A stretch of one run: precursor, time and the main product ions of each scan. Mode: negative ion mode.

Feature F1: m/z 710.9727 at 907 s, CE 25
665.6656 (10), 664.6590 (46), 280.2357 (21), 279.2331 (100), 275.1259 (9), 253.2163 (26), 197.2278 (10), 152.9944 (12)

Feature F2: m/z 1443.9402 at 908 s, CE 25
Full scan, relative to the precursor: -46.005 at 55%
1443.9341 (100), 989.4521 (8), 853.4362 (26), 827.4280 (31), 505.5375 (8), 415.2260 (18), 301.2177 (11), 279.2330 (66), 253.2177 (24), 228.0676 (16), 154.1113 (7), 152.9951 (14)

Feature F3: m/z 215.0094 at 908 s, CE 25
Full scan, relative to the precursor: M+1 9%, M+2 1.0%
215.1283 (1), 215.0094 (100), 214.9601 (1)

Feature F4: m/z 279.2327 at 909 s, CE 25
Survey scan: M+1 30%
279.2327 (100), 235.2099 (2)

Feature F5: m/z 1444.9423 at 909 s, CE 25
1444.9366 (100), 1008.5941 (11), 854.4431 (21), 853.4372 (15), 828.4299 (15), 827.4313 (14), 301.2245 (12), 280.2344 (14), 279.2327 (73), 253.2175 (29), 152.9953 (16), 110.9371 (11), 107.0187 (10)

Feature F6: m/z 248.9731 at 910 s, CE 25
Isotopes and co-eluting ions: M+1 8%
249.1496 (1), 249.0340 (1), 248.9730 (100), 248.9111 (1)

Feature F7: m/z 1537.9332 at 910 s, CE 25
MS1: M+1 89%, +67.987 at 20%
1469.9495 (100), 972.3044 (7), 853.4377 (48), 793.5820 (7), 591.2106 (6), 415.2270 (17), 279.2333 (82), 228.9249 (9), 175.0502 (5), 152.9950 (16), 119.3748 (5), 78.6765 (6), 75.7559 (5)

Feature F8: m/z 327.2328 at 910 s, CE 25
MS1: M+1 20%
327.2295 (100), 286.7162 (18), 283.2416 (69), 264.8738 (23), 230.1954 (26), 140.9423 (17), 75.0077 (22)

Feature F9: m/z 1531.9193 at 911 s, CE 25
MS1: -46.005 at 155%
1531.9142 (83), 915.4130 (100), 740.4902 (29), 626.3391 (29), 583.4007 (31), 549.8112 (27), 436.9931 (55), 344.9449 (30), 301.2214 (31), 228.6751 (39), 160.2286 (25), 141.0554 (29), 134.7780 (25), 98.6379 (24), 94.1765 (29), 89.0652 (27), 87.5691 (22), 78.1044 (27), 76.7525 (26)

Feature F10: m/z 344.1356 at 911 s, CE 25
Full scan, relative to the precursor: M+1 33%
316.2561 (65), 301.2373 (100), 253.9786 (46), 158.1354 (46), 130.0891 (40), 110.9405 (54), 75.0714 (46)

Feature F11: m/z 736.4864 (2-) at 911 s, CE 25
776.9312 (6), 415.2243 (20), 356.1638 (6), 305.2482 (31), 301.2224 (19), 280.2379 (10), 279.2323 (100), 210.8937 (6), 152.9949 (6), 98.2780 (6), 84.6218 (5)

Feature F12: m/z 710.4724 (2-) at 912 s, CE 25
1322.0835 (23), 664.6616 (28), 419.5762 (18), 301.2408 (36), 279.2328 (100), 273.0381 (18), 253.2173 (36), 215.8881 (19), 144.9065 (22), 110.9451 (18), 98.2764 (21), 96.1030 (21)

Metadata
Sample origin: Mus musculus
MS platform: Thermo Q Exactive Plus Orbitrap
Study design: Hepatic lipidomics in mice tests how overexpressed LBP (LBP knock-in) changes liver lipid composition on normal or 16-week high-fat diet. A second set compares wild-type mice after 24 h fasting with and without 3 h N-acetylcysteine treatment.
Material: liver
Genotype: wild type
Method: negative mode, reversed phase C18
Treatment: 24 h fasting, no NAC
Run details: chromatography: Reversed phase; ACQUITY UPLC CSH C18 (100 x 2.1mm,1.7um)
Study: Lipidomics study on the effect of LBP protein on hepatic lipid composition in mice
